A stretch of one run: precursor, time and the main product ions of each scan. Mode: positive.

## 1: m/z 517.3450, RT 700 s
55.0541|0.03
72.0836|0.09
84.0484|0.17
86.1002|0.25
109.1061|0.04
131.0951|0.04
133.0677|0.03
135.1169|0.06
146.1119|0.03
154.1620|0.04
166.0923|0.03
183.1142|0.06
183.1273|0.04
185.1726|0.07
199.1797|0.04
201.1261|0.11
215.1156|0.04
227.1817|0.08
267.2454|0.05
296.2050|0.07
328.1899|0.04
343.2727|0.04
348.1747|0.04
353.2617|0.03
403.2703|0.15
403.2952|0.05
404.2717|0.05
441.3209|0.11
442.3369|0.06
473.3515|0.24
479.2934|0.05
485.3152|0.18
487.3291|0.04
488.3061|0.04
500.3268|0.05
517.3423|1.00

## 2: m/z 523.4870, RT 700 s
77.0452|0.09
81.0731|0.43
84.0463|0.21
86.1018|1.00
93.0760|0.12
95.0895|0.44
102.0594|0.36
109.1054|0.22
111.1162|0.06
123.1198|0.11
141.1106|0.07
149.0247|0.06
154.1643|0.20
155.1255|0.13
168.1598|0.06
169.0943|0.06
170.1243|0.16
171.1243|0.06
183.1210|0.14
185.1569|0.12
197.1357|0.07
199.1862|0.32
201.1272|0.32
213.1201|0.06
215.1407|0.29
227.1827|0.14
240.2404|0.09
243.1371|0.07
267.2553|0.06
270.2954|0.06
283.2057|0.06
296.2053|0.06
308.2893|0.06
324.2714|0.08
356.0196|0.10
375.0881|0.06

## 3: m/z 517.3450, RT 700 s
72.0848|0.04
81.0731|0.03
84.0480|0.18
86.1005|0.29
102.0565|0.05
121.1067|0.05
125.1373|0.05
130.0535|0.03
141.1068|0.05
148.0526|0.04
154.1650|0.09
155.1242|0.05
183.1194|0.04
185.1653|0.08
189.1566|0.03
199.1832|0.07
200.1925|0.03
201.1297|0.16
201.1790|0.03
217.0878|0.04
227.1800|0.05
228.2326|0.05
251.0551|0.04
323.2130|0.04
342.2192|0.03
342.2650|0.06
403.2653|0.15
404.2744|0.07
409.2942|0.05
441.3201|0.14
455.3361|0.10
473.3412|0.15
485.3140|0.20
486.3087|0.03
487.3234|0.08
517.3434|1.00

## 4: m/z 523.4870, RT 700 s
57.0727|0.08
69.0731|0.08
72.0843|0.13
79.0578|0.12
81.0735|0.21
83.0879|0.09
84.0486|0.60
86.1010|1.00
91.0580|0.15
95.0900|0.45
97.1054|0.10
102.0594|0.36
107.0891|0.08
109.1049|0.17
110.0970|0.08
123.1237|0.28
130.0523|0.19
135.1188|0.14
140.1504|0.09
154.1619|0.14
156.1062|0.16
169.1017|0.12
170.1253|0.39
171.1276|0.10
183.1191|0.10
199.1860|0.45
200.1721|0.09
201.1279|0.24
202.1316|0.08
215.1451|0.60
225.1345|0.12
227.1802|0.17
229.1209|0.14
243.1399|0.23
253.2316|0.08
472.2430|0.08

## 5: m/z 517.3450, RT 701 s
72.0843|0.10
84.0475|0.35
86.1004|0.91
93.0755|0.09
95.0906|0.08
107.0881|0.08
109.1054|0.07
130.0576|0.06
132.1051|0.08
138.0980|0.05
148.0534|0.07
154.1670|0.09
183.1127|0.05
185.1698|0.23
186.1551|0.09
199.1876|0.22
200.1902|0.05
201.1312|0.42
215.1083|0.09
227.1837|0.11
229.1285|0.12
240.2400|0.09
245.1890|0.09
291.1818|0.06
342.2208|0.06
352.2620|0.08
360.2514|0.05
370.2660|0.05
403.2623|0.14
403.2976|0.09
441.3213|0.24
474.3369|0.05
485.3012|0.05
485.3279|0.17
487.3328|0.08
517.3403|1.00

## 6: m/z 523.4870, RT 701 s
69.0746|0.09
72.0849|0.09
81.0737|0.31
83.0877|0.08
84.0491|0.44
85.1031|0.14
86.1002|1.00
87.1081|0.09
93.0759|0.06
95.0904|0.41
97.1062|0.13
102.0598|0.27
107.0924|0.12
109.1049|0.17
123.1186|0.08
135.1213|0.06
140.1495|0.05
154.1625|0.19
169.0850|0.08
169.1042|0.11
170.1189|0.14
183.1211|0.20
185.1718|0.26
197.1271|0.07
199.1860|0.52
201.1299|0.23
215.1471|0.40
216.1499|0.06
227.1828|0.29
228.1841|0.07
229.1254|0.19
243.1379|0.09
279.2540|0.06
297.1907|0.05
324.2599|0.07
366.1188|0.07

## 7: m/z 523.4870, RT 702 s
72.0863|0.08
79.0591|0.09
81.0728|0.22
83.0882|0.09
84.0482|0.68
85.1027|0.07
86.1004|1.00
87.1054|0.08
93.0760|0.09
95.0887|0.31
97.1070|0.11
102.0587|0.22
107.0862|0.07
109.1041|0.19
110.1070|0.07
130.0549|0.23
138.0947|0.08
154.1656|0.16
169.1019|0.15
170.1252|0.20
183.1154|0.26
185.1716|0.14
199.1880|0.44
201.1287|0.37
213.1658|0.14
215.1449|0.21
216.1451|0.09
227.1827|0.29
229.1216|0.17
243.1470|0.11
245.1937|0.07
254.2557|0.08
285.1436|0.08
296.2019|0.10
370.2668|0.13
393.1052|0.07

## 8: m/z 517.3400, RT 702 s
72.0849|0.09
79.0571|0.07
83.0852|0.04
84.0483|0.43
86.1000|1.00
87.1024|0.06
102.0591|0.20
109.1037|0.06
130.0536|0.07
132.1029|0.08
135.1222|0.04
137.1357|0.05
138.1010|0.03
152.1136|0.04
154.1669|0.08
156.1148|0.05
183.1199|0.09
185.1714|0.13
197.1352|0.04
199.1866|0.45
201.1303|0.31
202.1340|0.04
223.2147|0.05
227.1816|0.13
240.2402|0.06
267.2603|0.09
283.2029|0.03
328.1970|0.05
342.2227|0.08
352.2504|0.03
370.2664|0.04
372.2683|0.03
403.2677|0.04
441.3179|0.06
485.2946|0.04
517.3392|0.15

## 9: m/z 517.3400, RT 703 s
69.0749|0.04
72.0856|0.08
84.0487|0.26
86.1001|1.00
87.1038|0.04
102.0597|0.20
107.0921|0.04
109.1039|0.10
121.1042|0.05
125.1385|0.04
130.0514|0.17
149.1373|0.04
154.1640|0.15
155.1271|0.04
170.1261|0.08
183.1186|0.11
184.1008|0.05
185.1688|0.17
199.1867|0.38
200.1860|0.09
201.1292|0.36
202.1329|0.04
213.1665|0.08
215.1080|0.06
223.2118|0.06
227.1842|0.20
245.1959|0.04
258.2394|0.04
296.2032|0.04
328.1924|0.10
352.2587|0.05
370.2681|0.06
395.3020|0.05
441.3255|0.04
485.3119|0.05
517.3448|0.12

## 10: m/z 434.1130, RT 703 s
141.9836|0.13
165.9835|0.04
183.9954|0.04
224.9670|0.07
248.9758|0.04
252.9632|0.04
264.9848|0.03
266.9781|0.13
291.0017|0.05
291.9765|0.03
292.9834|0.10
293.9844|0.05
305.9890|0.08
306.9961|0.07
320.0051|0.04
350.0904|0.15
374.0901|0.17
376.0714|0.16
377.0765|0.03
392.1026|1.00
393.1048|0.18
394.1018|0.10

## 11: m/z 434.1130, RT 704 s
141.9832|0.12
165.9835|0.04
183.9947|0.05
224.9668|0.06
248.9700|0.04
266.9807|0.08
291.0065|0.03
292.9842|0.09
293.9880|0.03
305.9896|0.04
306.9987|0.05
320.0081|0.04
350.0916|0.15
374.0923|0.14
376.0728|0.17
392.1022|1.00
393.1030|0.16
394.1008|0.09

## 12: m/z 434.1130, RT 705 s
141.9826|0.14
165.9834|0.04
183.9950|0.07
224.9656|0.07
248.9677|0.05
266.9783|0.11
291.0023|0.03
291.9726|0.03
292.9822|0.11
305.9907|0.07
306.9985|0.08
320.0063|0.05
350.0901|0.16
374.0889|0.16
376.0735|0.15
392.1016|1.00
393.1061|0.15
394.0970|0.10

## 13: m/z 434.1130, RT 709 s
141.9830|0.14
165.9837|0.04
183.9938|0.05
224.9666|0.07
248.9692|0.06
264.9857|0.04
266.9794|0.12
291.0033|0.04
291.9734|0.04
292.9828|0.12
293.9876|0.03
305.9890|0.10
306.9988|0.07
320.0034|0.03
350.0894|0.19
351.0928|0.03
374.0924|0.12
375.0935|0.04
376.0716|0.13
392.1027|1.00
393.1041|0.18
394.1006|0.14

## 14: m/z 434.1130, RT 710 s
141.9832|0.11
183.9937|0.04
224.9685|0.08
248.9676|0.05
250.9538|0.03
266.9789|0.14
291.0022|0.04
291.9766|0.03
292.9849|0.12
305.9918|0.06
306.9974|0.09
350.0891|0.15
374.0893|0.13
375.0912|0.03
376.0722|0.17
377.0782|0.04
392.1022|1.00
393.1036|0.17
394.0991|0.11

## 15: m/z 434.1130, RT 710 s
141.9829|0.11
165.9841|0.05
183.9946|0.04
224.9677|0.06
248.9701|0.05
252.9617|0.03
266.9795|0.13
291.0032|0.05
292.9825|0.13
293.9883|0.04
305.9898|0.05
306.9962|0.06
350.0899|0.15
351.0931|0.03
374.0915|0.12
375.0952|0.04
376.0728|0.16
392.1021|1.00
393.1057|0.19
394.0996|0.10

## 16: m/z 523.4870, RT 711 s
67.0605|0.05
72.0844|0.06
81.0734|0.12
83.0895|0.05
84.0489|0.34
86.1008|1.00
93.0695|0.04
95.0884|0.17
97.1031|0.06
102.0585|0.09
109.1029|0.08
111.1202|0.08
123.1204|0.12
130.0540|0.11
133.1104|0.05
137.1375|0.05
149.1405|0.05
154.1625|0.09
155.1210|0.04
156.1018|0.04
169.1010|0.05
183.1190|0.13
185.1712|0.10
199.1864|0.42
201.1312|0.14
227.1854|0.11
229.1283|0.14
253.2375|0.05
254.2625|0.05
267.2513|0.06
269.1901|0.04
334.0081|0.04
338.2888|0.06
366.2602|0.05
451.3636|0.05
476.1540|0.04

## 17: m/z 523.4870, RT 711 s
57.0741|0.08
67.0575|0.05
69.0735|0.09
72.0852|0.07
81.0751|0.08
83.0914|0.08
84.0490|0.24
85.1069|0.06
86.1000|1.00
87.1027|0.13
95.0906|0.22
97.1048|0.16
102.0591|0.16
109.1063|0.20
130.0539|0.11
154.1660|0.10
156.1123|0.07
169.0998|0.05
170.1239|0.07
171.1319|0.06
183.1207|0.16
185.1707|0.10
187.1124|0.07
197.1331|0.05
199.1861|0.52
201.1312|0.30
229.1266|0.11
237.2289|0.08
254.2498|0.12
267.2512|0.07
342.2164|0.05
366.2608|0.07
367.2621|0.05
384.2750|0.09
396.2554|0.05
482.0422|0.05

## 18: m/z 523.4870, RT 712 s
72.0847|0.05
81.0742|0.06
84.0485|0.28
86.1003|1.00
87.1024|0.03
95.0892|0.07
97.1041|0.06
102.0587|0.18
109.1052|0.08
130.0541|0.05
132.1052|0.03
141.1076|0.04
154.1666|0.10
156.1071|0.03
170.1212|0.04
183.1199|0.10
185.1717|0.08
197.1347|0.04
199.1879|0.26
201.1301|0.23
213.1630|0.04
227.1786|0.15
229.1259|0.06
237.2248|0.07
245.1945|0.05
254.2583|0.06
267.2545|0.06
269.1901|0.03
328.1959|0.05
338.2750|0.04
342.2086|0.04
356.2876|0.04
366.2710|0.05

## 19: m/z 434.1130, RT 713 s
98.0106|0.04
141.9832|0.12
165.9814|0.04
183.9931|0.04
224.9690|0.08
248.9688|0.05
266.9803|0.15
292.9832|0.11
305.9916|0.06
306.9989|0.08
320.0063|0.05
350.0905|0.16
374.0915|0.13
376.0736|0.17
377.0733|0.05
392.1031|1.00
393.1068|0.18
394.0980|0.12

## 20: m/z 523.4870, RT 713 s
72.0853|0.09
83.0906|0.04
84.0478|0.28
86.1008|1.00
95.0890|0.08
97.1053|0.04
102.0595|0.24
121.1059|0.05
130.0529|0.08
132.1042|0.04
135.1206|0.03
154.1636|0.09
155.1225|0.04
156.1096|0.04
183.1183|0.10
185.1715|0.13
199.1874|0.39
200.1893|0.03
201.1298|0.32
213.1663|0.03
215.1117|0.04
227.1825|0.15
229.1272|0.08
237.2286|0.10
254.2563|0.06
267.2463|0.03
328.1878|0.07
366.2738|0.07
384.2822|0.06

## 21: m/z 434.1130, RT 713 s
141.9826|0.12
165.9846|0.03
183.9939|0.04
224.9676|0.08
248.9681|0.04
264.9869|0.03
266.9799|0.11
292.9836|0.13
293.9869|0.04
305.9934|0.07
306.9980|0.06
350.0912|0.17
374.0910|0.14
375.0948|0.04
376.0723|0.18
392.1021|1.00
393.1040|0.17
394.1004|0.12

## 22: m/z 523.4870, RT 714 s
72.0846|0.08
83.0880|0.04
84.0483|0.34
86.1003|1.00
88.0443|0.03
95.0904|0.04
97.1060|0.04
102.0594|0.22
123.1214|0.04
130.0540|0.06
132.1051|0.05
135.1212|0.03
154.1651|0.08
156.1072|0.04
170.1242|0.04
183.1184|0.08
185.1704|0.08
199.1877|0.34
201.1297|0.36
213.1687|0.03
215.1089|0.06
227.1816|0.14
229.1268|0.06
237.2278|0.07
245.1949|0.03
254.2553|0.06
267.2497|0.07
328.1927|0.08
338.2749|0.05
366.2779|0.05
384.2834|0.05

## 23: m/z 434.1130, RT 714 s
141.9829|0.12
165.9804|0.04
183.9947|0.05
224.9684|0.06
248.9681|0.06
266.9794|0.13
291.0019|0.03
291.9740|0.03
292.9835|0.10
293.9890|0.03
305.9915|0.05
306.9959|0.08
320.0044|0.04
350.0910|0.19
351.0912|0.03
374.0900|0.13
376.0727|0.15
377.0731|0.04
392.1025|1.00
393.1064|0.16
394.1006|0.08

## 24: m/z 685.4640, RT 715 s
72.0836|0.07
86.0998|0.88
147.1122|0.04
154.1637|0.08
183.1203|0.15
185.1732|0.14
186.1739|0.04
187.1140|0.06
197.0860|0.04
199.1864|1.00
200.1891|0.12
201.1290|0.56
202.1350|0.07
213.1684|0.08
215.1144|0.09
215.1772|0.04
225.1859|0.04
227.1831|0.65
228.1856|0.05
229.1275|0.14
245.1875|0.03
245.2071|0.03
267.2475|0.15
282.1932|0.12
296.2023|0.07
300.1992|0.03
328.1963|0.19
329.2015|0.06
342.2113|0.07
395.2813|0.07
413.2881|0.05
441.2863|0.07
667.8506|0.03

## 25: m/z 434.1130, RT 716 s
98.0089|0.04
141.9821|0.12
165.9806|0.06
183.9945|0.05
224.9683|0.06
248.9689|0.06
252.9603|0.03
266.9802|0.15
291.0014|0.03
292.9835|0.13
293.9881|0.05
305.9912|0.07
306.9990|0.06
320.0091|0.05
350.0891|0.20
374.0920|0.15
376.0727|0.18
392.1030|1.00
393.1061|0.19
394.0992|0.10

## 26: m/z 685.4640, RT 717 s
86.1005|0.58
154.1648|0.09
180.0663|0.07
183.1171|0.05
185.1685|0.22
186.1716|0.06
187.1171|0.07
199.1872|1.00
200.1899|0.09
201.1282|0.51
202.1385|0.04
213.1640|0.07
215.1125|0.11
227.1812|0.45
228.1905|0.05
229.1234|0.17
229.1878|0.06
245.1918|0.04
267.2554|0.10
296.2028|0.10
297.1858|0.03
297.2153|0.03
328.1979|0.19
329.1951|0.04
342.2130|0.08
441.2894|0.05
441.3483|0.05
451.2666|0.03

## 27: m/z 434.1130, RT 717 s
141.9832|0.11
165.9835|0.04
183.9962|0.05
224.9674|0.08
248.9681|0.04
266.9787|0.10
291.0018|0.04
291.9733|0.03
292.9848|0.11
293.9900|0.04
305.9911|0.04
306.9984|0.08
320.0042|0.04
350.0910|0.17
374.0914|0.13
376.0728|0.16
392.1025|1.00
393.1048|0.19
394.1012|0.10

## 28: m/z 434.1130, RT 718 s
141.9819|0.13
165.9842|0.03
183.9949|0.04
224.9661|0.05
248.9691|0.05
264.9843|0.04
266.9785|0.13
291.9784|0.04
292.9833|0.11
305.9913|0.07
306.9969|0.06
350.0898|0.15
351.0947|0.03
374.0902|0.14
376.0723|0.12
377.0728|0.03
392.1018|1.00
393.1042|0.19
394.0978|0.12

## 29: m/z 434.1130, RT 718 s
141.9825|0.16
165.9829|0.05
183.9945|0.07
224.9689|0.08
248.9673|0.08
266.9797|0.12
290.9990|0.04
292.9831|0.11
293.9796|0.04
305.9899|0.07
306.9971|0.06
320.0035|0.03
350.0907|0.20
374.0902|0.14
376.0729|0.16
377.0746|0.03
392.1025|1.00
393.1068|0.18
394.1005|0.11

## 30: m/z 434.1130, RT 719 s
141.9832|0.14
165.9837|0.05
183.9955|0.05
224.9658|0.07
248.9681|0.06
252.9658|0.04
264.9892|0.03
266.9784|0.13
292.9836|0.13
293.9919|0.04
305.9918|0.06
306.9958|0.05
320.0075|0.05
350.0890|0.17
374.0908|0.13
376.0720|0.17
392.1018|1.00
393.1071|0.20
394.0979|0.11

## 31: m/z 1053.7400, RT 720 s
86.1000|0.76
185.1705|0.17
199.1859|0.78
200.1883|0.41
201.1293|0.64
202.1328|0.15
227.1820|1.00
228.1859|0.43
229.1247|0.41
245.1933|0.27
283.2085|0.16
297.2033|0.18
328.1960|0.55
329.1987|0.38
338.2766|0.20
342.2114|0.34
343.2138|0.23
366.2728|0.89
367.2765|0.78
368.2794|0.24
384.2838|0.71
385.2869|0.71
386.2903|0.28
396.2719|0.24
441.2808|0.45
442.2849|0.52
443.2897|0.18
479.3575|0.16
480.3624|0.29
497.3735|0.35
498.3730|0.49
499.3763|0.30
611.4598|0.24
612.4604|0.19
686.4678|0.23
687.4711|0.19

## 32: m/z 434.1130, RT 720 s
98.0074|0.04
141.9825|0.11
165.9833|0.04
183.9957|0.04
224.9686|0.08
248.9684|0.04
266.9784|0.13
291.0059|0.04
292.9808|0.11
293.9877|0.03
305.9889|0.06
306.9977|0.06
320.0100|0.03
350.0911|0.16
374.0904|0.13
376.0746|0.17
392.1021|1.00
393.1044|0.16
394.0982|0.09

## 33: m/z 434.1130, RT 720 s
141.9826|0.12
165.9844|0.04
183.9971|0.04
224.9655|0.07
248.9676|0.05
252.9632|0.03
266.9789|0.13
291.9786|0.03
292.9846|0.10
293.9892|0.03
305.9893|0.05
306.9968|0.06
320.0049|0.04
350.0889|0.15
374.0921|0.12
376.0706|0.13
377.0735|0.03
392.1021|1.00
393.1042|0.18
394.0993|0.11

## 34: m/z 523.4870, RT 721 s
72.0844|0.04
81.0724|0.04
84.0481|0.31
86.1004|1.00
93.0731|0.04
95.0893|0.09
97.1027|0.05
98.0639|0.09
102.0590|0.16
107.0880|0.05
116.0750|0.10
121.1052|0.07
123.1228|0.06
130.0539|0.06
152.1139|0.05
154.1627|0.23
155.1208|0.04
170.1204|0.05
183.1189|0.07
184.1392|0.08
185.1738|0.10
199.1867|0.30
200.1707|0.04
201.1294|0.44
215.1103|0.04
227.1817|0.16
229.1278|0.11
237.2291|0.05
240.2383|0.05
253.2321|0.05
254.2540|0.05
267.2498|0.04
328.1989|0.06
342.2130|0.05
366.2694|0.09
384.2796|0.06

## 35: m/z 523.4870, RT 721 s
72.0847|0.07
84.0479|0.26
86.1004|1.00
87.1025|0.04
95.0902|0.06
97.1046|0.04
98.0655|0.05
102.0594|0.07
109.1067|0.03
116.0753|0.08
121.1074|0.04
130.0547|0.04
132.1055|0.04
149.1375|0.04
152.1109|0.04
154.1630|0.12
183.1203|0.04
184.1368|0.03
185.1687|0.08
187.1123|0.03
197.1372|0.03
199.1856|0.33
200.1697|0.04
200.1870|0.03
201.1314|0.28
227.1820|0.13
229.1205|0.05
237.2292|0.06
240.2393|0.05
245.1897|0.04
253.2386|0.03
269.1941|0.04
328.1948|0.06
338.2764|0.03
356.2853|0.04
384.2845|0.08

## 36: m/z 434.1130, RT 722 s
141.9828|0.13
165.9830|0.05
183.9953|0.04
224.9675|0.07
248.9687|0.04
252.9613|0.04
264.9851|0.04
266.9787|0.14
291.9736|0.03
292.9813|0.12
305.9884|0.06
306.9984|0.11
320.0050|0.03
350.0889|0.17
374.0910|0.12
376.0716|0.15
392.1020|1.00
393.1034|0.17
394.0993|0.10

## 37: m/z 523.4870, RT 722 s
72.0842|0.08
81.0735|0.08
83.0898|0.09
84.0481|0.39
86.1000|1.00
91.0575|0.04
93.0736|0.05
95.0887|0.07
97.1058|0.05
98.0636|0.12
102.0598|0.12
109.1060|0.05
116.0742|0.19
130.0540|0.05
132.1059|0.04
135.1224|0.05
138.0960|0.04
152.1118|0.05
154.1645|0.09
183.1149|0.08
184.1219|0.04
185.1727|0.17
199.1866|0.32
201.1294|0.36
213.1625|0.07
227.1842|0.16
229.1272|0.08
237.2272|0.05
240.2370|0.07
254.2525|0.04
267.2512|0.05
328.1947|0.10
338.2789|0.08
342.2090|0.06
366.2723|0.10
384.2846|0.09

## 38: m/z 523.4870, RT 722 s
72.0849|0.10
81.0748|0.06
83.0890|0.05
84.0481|0.26
86.1004|1.00
87.1033|0.05
95.0892|0.08
98.0638|0.10
102.0594|0.06
109.1063|0.09
116.0748|0.18
121.1070|0.04
130.0537|0.04
132.1066|0.05
154.1639|0.12
183.1187|0.08
184.1386|0.08
185.1714|0.15
197.1392|0.04
199.1862|0.31
201.1283|0.39
205.2016|0.04
213.1668|0.04
215.1112|0.05
227.1823|0.10
229.1263|0.09
240.2399|0.12
267.1486|0.04
267.2484|0.07
269.1906|0.03
282.1847|0.04
296.2056|0.04
328.1931|0.05
338.2796|0.09
342.2154|0.03
384.2838|0.04

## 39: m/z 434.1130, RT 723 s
141.9827|0.12
165.9809|0.03
183.9915|0.05
224.9675|0.06
248.9651|0.04
252.9631|0.04
266.9796|0.11
291.0017|0.04
291.9737|0.03
292.9818|0.11
305.9897|0.04
306.9990|0.07
320.0078|0.04
350.0903|0.16
374.0903|0.15
376.0709|0.18
377.0756|0.04
392.1021|1.00
393.1031|0.19
394.0992|0.11

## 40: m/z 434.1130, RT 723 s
141.9833|0.12
165.9831|0.04
183.9934|0.04
224.9651|0.07
248.9658|0.05
266.9791|0.13
291.0033|0.03
291.9741|0.04
292.9820|0.12
293.9861|0.05
305.9910|0.05
307.0011|0.06
320.0072|0.04
350.0914|0.16
351.0933|0.03
374.0941|0.11
376.0749|0.14
392.1019|1.00
393.1062|0.19
394.0994|0.11
